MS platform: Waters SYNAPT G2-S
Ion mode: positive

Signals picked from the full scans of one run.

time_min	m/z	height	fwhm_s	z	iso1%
13.57	124.024	4.8e2	46	-	-
13.57	115.576	4.7e2	7	-	-
13.59	115.793	8.3e2	14	-	-
13.59	113.997	8.0e2	4	-	-
13.59	115.667	5.4e2	7	-	-
13.59	115.805	4.5e2	6	-	-
13.61	115.679	8.0e2	11	-	-
13.61	745.267	6.2e2	49	-	-
13.61	114.127	5.6e2	15	-	-
13.61	116.277	4.7e2	10	-	-
13.61	116.773	4.7e2	6	-	-
13.61	115.718	4.7e2	11	-	-
13.61	114.009	4.7e2	24	-	-
13.62	114.028	7.5e2	35	-	-
13.62	182.571	4.8e2	14	-	-
13.62	363.164	4.7e2	20	-	-
13.64	401.120	1.5e3	46	-	-
13.64	487.157	9.7e2	43	-	-
13.64	810.376	9.5e2	14	-	-
13.64	359.123	6.3e2	31	-	-
13.64	115.424	4.8e2	12	-	-
13.66	115.798	7.8e2	6	-	-
13.66	115.847	6.0e2	8	-	-
13.67	385.146	1.7e3	38	-	-
13.67	659.229	7.6e2	25	-	-
13.67	573.192	7.4e2	22	-	-
13.67	557.218	6.5e2	30	-	-
13.67	115.632	6.5e2	7	-	-
13.67	115.787	6.4e2	25	-	-
13.67	114.055	5.2e2	18	-	-
13.69	115.397	4.7e2	7	-	-
13.71	315.084	1.9e3	38	-	-
13.71	643.257	4.8e2	19	-	-
13.79	136.062	1.3e3	26	-	-
13.79	573.197	4.6e2	8	-	-
13.82	226.107	2.2e3	46	1	14
13.82	254.102	5.1e2	42	-	-
13.86	212.237	4.5e2	18	-	-
13.89	388.395	4.8e2	8	-	-
13.91	126.055	4.9e2	51	-	-
